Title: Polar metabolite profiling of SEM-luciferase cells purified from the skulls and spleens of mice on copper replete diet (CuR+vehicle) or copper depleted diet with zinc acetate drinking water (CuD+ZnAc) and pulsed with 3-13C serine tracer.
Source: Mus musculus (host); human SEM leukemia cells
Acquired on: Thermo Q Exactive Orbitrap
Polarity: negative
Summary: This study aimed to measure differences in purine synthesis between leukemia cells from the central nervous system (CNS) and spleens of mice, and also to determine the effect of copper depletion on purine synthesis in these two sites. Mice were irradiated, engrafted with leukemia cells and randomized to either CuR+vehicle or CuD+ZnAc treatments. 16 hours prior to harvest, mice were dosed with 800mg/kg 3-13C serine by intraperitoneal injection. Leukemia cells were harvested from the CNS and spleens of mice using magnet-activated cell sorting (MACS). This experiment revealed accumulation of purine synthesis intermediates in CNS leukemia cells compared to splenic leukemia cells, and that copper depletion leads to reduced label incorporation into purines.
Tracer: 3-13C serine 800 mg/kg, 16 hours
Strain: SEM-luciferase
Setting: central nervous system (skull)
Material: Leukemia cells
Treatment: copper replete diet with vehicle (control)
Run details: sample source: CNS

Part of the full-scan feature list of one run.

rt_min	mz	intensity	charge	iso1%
11.76	374.043	4.0e5	-	-
11.76	456.995	2.4e5	-	-
11.76	925.990	2.4e5	-	-
11.76	144.997	2.4e5	-	-
11.76	185.969	2.3e5	-	-
11.76	564.954	2.1e5	-	-
11.76	425.005	2.1e5	-	-
11.76	154.052	2.1e5	-	-
11.78	294.994	2.8e6	-	-
11.78	362.052	1.2e6	1	16
11.78	375.039	1.2e6	-	-
11.78	392.905	5.3e5	-	-
11.78	464.001	5.1e5	-	-
11.78	275.014	2.6e5	-	-
11.78	696.963	2.3e5	-	-
11.78	472.978	2.0e5	-	-
11.78	94.030	1.3e5	-	-
11.80	444.024	6.4e5	-	-
11.80	406.994	5.2e5	-	-
11.80	231.000	3.7e5	-	-
11.80	129.056	2.5e5	-	-
11.80	405.031	2.3e5	-	-
11.80	116.960	2.1e5	-	-
11.80	130.015	1.6e5	-	-
11.82	191.013	1.2e6	-	-
11.82	213.002	8.8e5	-	-
11.82	293.998	7.4e5	-	-
11.82	407.029	6.3e5	-	-
11.82	533.061	6.1e5	-	-
11.82	220.506	4.3e5	-	-
11.82	406.033	3.1e5	-	-
11.82	130.999	2.2e5	-	-
11.84	211.002	6.5e5	-	-
11.84	212.990	6.1e5	-	-
11.84	144.981	3.7e5	-	-
11.84	281.250	2.4e5	-	-
11.84	295.996	1.8e5	-	-
11.86	153.990	2.0e6	-	-
11.86	85.030	1.8e6	-	-
11.86	207.015	7.6e5	-	-
11.86	372.972	6.6e5	-	-
11.86	191.092	3.3e5	-	-
11.86	351.058	2.3e5	-	-
11.88	290.969	2.8e6	-	-
11.88	319.032	2.9e5	-	-
11.88	91.717	2.4e5	-	-
11.90	197.971	9.1e5	-	-
11.90	347.027	3.1e5	-	-
11.90	283.070	2.9e5	-	-
11.91	197.974	2.0e6	-	-
11.91	168.991	1.2e6	-	-
11.91	199.171	3.5e5	-	-
11.91	137.036	3.0e5	-	-
11.93	181.014	1.3e6	-	-
11.93	78.959	1.2e6	-	-
11.93	164.018	7.3e5	-	-
11.93	241.013	5.1e5	-	-
11.93	154.985	4.4e5	-	-
11.93	476.897	3.9e5	-	-
11.93	124.987	3.5e5	-	-
11.93	198.010	3.1e5	-	-
11.95	151.994	3.1e6	-	-
11.95	154.003	2.4e6	-	-
11.95	198.063	1.6e6	-	-
11.95	197.968	7.1e5	-	-
11.95	321.048	6.7e5	-	-
11.95	137.998	4.7e5	-	-
11.95	166.055	4.3e5	-	-
11.95	321.002	3.7e5	-	-
11.95	436.957	3.1e5	-	-
11.95	182.994	2.9e5	-	-
11.97	359.027	1.5e6	-	-
11.97	153.987	6.1e5	-	-
11.97	167.989	5.5e5	-	-
11.97	109.996	4.8e5	-	-
11.97	154.010	3.7e5	-	-
11.99	98.490	2.6e6	-	-
11.99	154.050	8.7e5	-	-
11.99	360.972	5.3e5	-	-
11.99	205.036	5.1e5	-	-
11.99	84.976	3.6e5	-	-
11.99	139.990	3.5e5	-	-
11.99	235.943	2.7e5	-	-
12.01	135.987	3.4e6	1	8
12.01	168.984	3.3e6	-	-
12.01	604.073	3.3e6	1	21
12.01	154.997	2.7e6	-	-
12.01	107.992	2.6e6	-	-
12.01	125.007	2.2e6	-	-
12.01	301.532	8.5e5	-	-
12.01	259.023	6.5e5	-	-
12.01	154.981	3.5e5	-	-
12.03	139.994	3.5e6	1	9
12.03	458.904	3.1e6	1	18
12.03	482.982	2.3e6	-	-
12.03	219.969	1.9e6	-	-
12.03	126.986	1.2e6	-	-
12.03	154.994	1.0e6	-	-
12.03	98.967	8.8e5	-	-
12.03	82.996	7.9e5	-	-
12.03	161.036	6.8e5	-	-
12.03	453.090	6.0e5	-	-
12.03	155.977	6.0e5	-	-
12.03	98.991	5.8e5	-	-
12.03	344.978	5.7e5	-	-
12.03	305.053	4.9e5	-	-
12.03	403.016	3.9e5	-	-
12.03	178.993	2.9e5	-	-
12.05	169.992	3.1e6	-	-
12.05	108.004	2.7e6	-	-
12.05	251.470	2.0e6	2	17
12.05	247.010	1.3e6	-	-
12.05	95.014	4.8e5	-	-
12.05	297.084	3.6e5	-	-
12.05	156.031	2.7e5	-	-
12.07	421.064	1.2e6	-	-
12.07	503.947	8.8e5	-	-
12.07	96.004	4.8e5	-	-
12.07	91.717	4.1e5	-	-
12.09	402.013	3.0e6	-	-
12.09	460.902	1.7e6	1	21
12.09	107.996	1.0e6	-	-
12.09	107.000	8.3e5	-	-
12.09	483.983	8.3e5	-	-
12.09	153.947	7.8e5	-	-
12.09	474.899	7.0e5	-	-
12.09	236.998	5.7e5	-	-
12.09	106.967	3.2e5	-	-
12.09	153.977	2.8e5	-	-
12.11	108.004	2.3e6	-	-
12.11	197.914	1.4e6	-	-
12.11	226.019	9.3e5	-	-
12.11	503.962	9.2e5	-	-
12.11	197.958	4.7e5	-	-
12.11	418.964	4.6e5	-	-
12.11	174.017	3.7e5	-	-
12.11	322.046	3.6e5	-	-
12.13	264.953	4.8e5	-	-
12.13	201.041	4.1e5	-	-
12.13	154.009	4.0e5	-	-
12.13	170.996	3.2e5	-	-
12.15	101.025	4.0e6	-	-
12.15	129.031	6.8e5	-	-
12.15	124.023	3.1e5	-	-
12.17	112.988	7.0e5	-	-
12.17	156.004	4.2e5	-	-
12.17	175.014	3.1e5	-	-
12.17	449.059	2.4e5	-	-
12.18	381.050	1.1e6	-	-
12.18	337.043	9.7e5	-	-
12.18	357.029	4.5e5	-	-
12.18	373.024	4.1e5	-	-
12.18	153.944	3.5e5	-	-
12.18	345.028	2.1e5	-	-
12.18	110.036	2.0e5	-	-
12.20	85.030	2.5e6	-	-
12.20	174.013	1.3e6	-	-
12.20	153.992	1.2e6	-	-
12.20	259.047	6.9e5	-	-
12.20	461.059	6.0e5	-	-
12.20	94.030	1.8e5	-	-
12.22	319.032	1.1e6	-	-
12.22	83.014	8.2e5	-	-
12.22	73.030	4.9e5	-	-
12.22	257.031	3.4e5	-	-
12.22	350.976	2.5e5	-	-
12.22	559.099	2.1e5	-	-
12.22	112.052	1.7e5	-	-
12.24	349.043	6.5e5	-	-
12.24	267.073	5.0e5	-	-
12.24	202.073	2.3e5	-	-
12.24	91.040	2.2e5	-	-
12.24	385.064	2.1e5	-	-
12.24	219.015	1.4e5	-	-
12.26	304.080	1.2e6	-	-
12.26	112.988	7.5e5	-	-
12.26	484.050	3.2e5	-	-
12.26	382.966	1.9e5	-	-
12.28	463.072	9.2e5	1	32
12.28	98.967	6.4e5	-	-
12.28	372.023	1.8e5	-	-
12.28	251.042	1.7e5	-	-
12.28	81.046	1.7e5	-	-
12.28	595.976	1.5e5	-	-
12.28	139.023	1.5e5	-	-
12.28	175.033	1.5e5	-	-
12.28	298.157	1.3e5	-	-
12.28	235.985	1.3e5	-	-
12.30	339.058	1.6e6	-	-
12.30	189.041	3.3e5	-	-
12.30	130.999	3.3e5	-	-
12.30	397.965	3.3e5	-	-
12.30	504.931	2.5e5	-	-
12.30	287.924	1.6e5	-	-
12.30	139.052	1.5e5	-	-
12.30	183.007	1.3e5	-	-
12.30	108.022	1.2e5	-	-
12.32	88.988	2.2e6	-	-
12.32	182.059	1.8e5	-	-
12.32	213.002	1.8e5	-	-
